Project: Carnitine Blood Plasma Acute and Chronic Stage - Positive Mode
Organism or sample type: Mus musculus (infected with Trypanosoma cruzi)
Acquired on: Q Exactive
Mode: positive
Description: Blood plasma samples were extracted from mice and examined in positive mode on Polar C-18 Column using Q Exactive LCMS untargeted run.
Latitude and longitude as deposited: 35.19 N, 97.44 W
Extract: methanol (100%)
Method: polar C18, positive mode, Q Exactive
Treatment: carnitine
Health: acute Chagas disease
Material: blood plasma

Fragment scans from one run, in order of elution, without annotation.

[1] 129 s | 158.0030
60.9870[23] 75.9360[36] 78.9976[240] 97.0080[678] 106.9923[650] 111.9687[28] 112.0760[32] 116.9608[32] 125.0027[999] 130.0080[23] 134.9723[31] 148.0183[25] 158.0034[28]

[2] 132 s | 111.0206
55.0550[23] 56.9655[34] 77.0133[38] 78.9994[32] 83.0609[44] 87.0046[27] 88.0047[999] 94.0291[20] 97.0099[636] 106.0153[39]

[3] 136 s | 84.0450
56.0502[192] 72.0285[8] 84.0449[999]

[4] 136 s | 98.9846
56.9655[25] 57.9355[12] 71.0497[26] 71.0609[10] 72.9377[32] 77.9993[33] 81.0451[7] 81.0704[8] 87.0045[229] 88.0047[90] 90.9481[24] 96.0098[27] 97.0100[42] 98.9846[999]

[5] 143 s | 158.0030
75.9359[40] 78.9976[232] 97.0080[688] 106.9922[665] 112.0759[29] 116.9611[39] 125.0026[999] 130.0078[36] 134.9723[35] 148.0183[28] 158.0032[21]

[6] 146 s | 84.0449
56.0502[192] 84.0449[999]

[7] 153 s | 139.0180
55.0185[25] 55.9352[33] 56.0500[24] 56.9655[999] 79.9494[98] 81.0707[22] 83.0498[37] 93.0456[24] 93.0703[106] 95.0493[33] 95.0858[20] 97.0654[39] 97.9918[74] 111.0557[25] 111.0806[21] 112.0393[25] 115.9702[302] 121.0288[35] 121.0398[82]

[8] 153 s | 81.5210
53.0393[24] 56.9655[999] 79.0185[41] 79.0549[79]

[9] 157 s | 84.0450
56.0502[200] 72.0285[7] 84.0449[999]

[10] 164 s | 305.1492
88.0398[999] 98.0968[147] 113.0598[66] 114.0633[40] 144.1020[321] 146.0600[655] 185.0709[123] 197.8907[24] 202.1226[411] 215.9006[22] 253.8811[50] 259.1438[438] 281.8729[24] 287.1389[240]

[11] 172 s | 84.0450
56.0502[188] 69.0579[6] 84.0449[999]

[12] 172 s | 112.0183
56.9655[22] 68.0081[28] 70.0658[28] 70.9424[28] 70.9586[45] 77.0134[62] 79.9970[35] 84.0812[25] 86.0184[25] 88.0047[62] 88.9688[21] 89.0024[999] 97.0100[39] 98.0076[533] 100.0110[24] 107.0129[45]

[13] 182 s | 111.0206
56.9655[29] 57.9356[21] 77.0133[33] 78.9993[40] 88.0047[999] 97.0099[624] 100.0116[26] 106.0151[31]

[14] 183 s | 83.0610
55.0549[117] 71.0296[66] 83.0609[999]

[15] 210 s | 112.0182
56.9655[27] 70.9583[34] 77.0133[48] 79.9970[26] 88.0047[49] 89.0023[999] 97.0099[38] 98.0076[595] 100.0112[53] 107.0129[39]

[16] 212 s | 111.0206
56.9655[21] 57.9355[25] 77.0135[29] 83.0609[20] 88.0047[999] 97.0099[586] 100.0120[29] 106.0152[41]

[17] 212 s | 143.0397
55.0548[23] 60.9872[53] 69.0342[81] 72.0814[28] 78.9976[120] 97.0080[382] 97.0285[23] 97.0653[43] 97.0764[26] 102.0133[130] 118.9673[68] 120.0237[999] 125.0234[80] 128.0618[49] 138.0342[139]

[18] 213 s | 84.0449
56.0502[186] 84.0449[999]

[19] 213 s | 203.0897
55.9351[50] 56.9656[44] 84.9601[17] 89.9401[17] 106.0656[17] 107.0695[31] 128.9509[50] 130.9662[58] 133.0524[38] 134.0605[431] 135.0636[817] 147.0634[61] 148.9771[62] 160.0718[55] 175.0951[162] 185.0788[41] 203.0898[999]

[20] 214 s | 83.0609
51.9755[33] 55.0548[63] 64.0890[32] 65.0726[30] 83.0608[999]

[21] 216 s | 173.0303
71.9298[37] 72.9377[59] 78.9975[21] 80.9932[42] 89.9403[60] 90.9036[29] 90.9480[40] 97.0079[41] 99.0036[334] 104.0089[48] 107.9507[76] 108.9510[36] 122.0194[999] 125.9613[47] 126.9618[23] 130.9665[85] 131.9298[21] 131.9682[78] 132.0036[380] 145.0353[46] 148.9770[87] 149.9407[22] 149.9620[24] 149.9793[100] 150.0141[969] 173.0298[68]

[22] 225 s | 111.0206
56.9655[24] 57.9356[22] 78.9995[32] 88.0047[999] 97.0099[498] 100.0117[25] 106.0151[53] 111.0204[21]

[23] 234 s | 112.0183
70.0656[21] 70.9585[40] 77.0134[52] 79.9970[40] 84.0812[20] 88.0047[45] 89.0023[999] 97.0099[36] 98.0076[624] 100.0114[78] 107.0127[40] 112.0182[27]

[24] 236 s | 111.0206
56.9654[23] 78.9995[36] 88.0047[999] 97.0099[563] 100.0117[36] 106.0152[34]

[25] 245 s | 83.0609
54.2110[41] 55.0549[320] 61.5617[42] 61.6157[37] 70.6848[218] 71.6707[39] 78.4605[40] 83.0608[999]

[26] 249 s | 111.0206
56.9655[23] 88.0047[999] 97.0100[543] 100.0119[26] 106.0151[27]

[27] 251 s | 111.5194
56.9655[35] 88.0047[999] 89.0023[546] 97.0099[552] 98.0076[254] 100.0112[85] 106.0150[43]

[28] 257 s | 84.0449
56.0502[198] 84.0449[999]

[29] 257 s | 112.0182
59.9309[20] 70.9585[33] 77.0133[24] 79.9969[37] 88.0046[68] 89.0024[999] 97.0099[34] 98.0076[633] 100.0114[57] 107.0127[32] 112.0181[20]

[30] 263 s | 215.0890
57.0706[22] 69.0703[17] 72.9877[11] 77.0249[11] 81.0700[19] 84.9602[19] 95.0859[15] 108.8625[10] 109.1015[26] 132.9035[14] 133.1011[15] 151.1112[21] 215.0892[999]

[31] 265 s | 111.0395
78.9994[29] 88.0047[999] 97.0099[527] 100.0109[23] 106.0154[29]

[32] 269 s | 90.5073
52.9713[42] 56.9655[253] 72.0814[999]

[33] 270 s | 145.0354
60.9872[39] 62.9298[43] 71.0497[20] 78.9976[67] 97.0080[115] 99.0445[67] 104.0089[34] 121.9664[130] 122.0194[999] 140.0297[34] 145.0353[116]

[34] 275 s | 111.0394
78.9997[44] 88.0047[999] 97.0100[601]

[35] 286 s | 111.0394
57.9355[21] 78.9995[40] 88.0047[999] 97.0099[550] 106.0154[27]

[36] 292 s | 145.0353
60.9871[32] 62.9298[76] 71.0497[24] 78.9976[59] 97.0080[136] 99.0445[97] 103.9560[27] 104.0087[45] 121.9663[181] 122.0194[999] 140.0300[34] 145.0353[136]

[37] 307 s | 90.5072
56.9655[91] 70.0660[57] 72.0814[999]

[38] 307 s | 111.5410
77.0134[36] 78.9996[35] 79.9971[37] 88.0047[999] 89.0023[967] 97.0099[602] 98.0076[541] 100.0113[139] 107.0128[47]

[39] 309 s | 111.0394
78.9995[43] 88.0047[999] 97.0099[570] 100.0115[36] 106.0150[34]

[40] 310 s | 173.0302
71.9298[26] 72.9377[34] 80.9933[46] 89.9403[49] 90.9407[21] 90.9481[31] 97.0082[42] 99.0037[299] 104.0089[65] 107.9508[56] 108.9511[30] 122.0194[999] 125.9611[36] 130.9666[64] 131.9684[64] 132.0037[384] 145.0353[119] 148.9771[83] 149.9796[85] 150.0142[953] 173.0300[171]
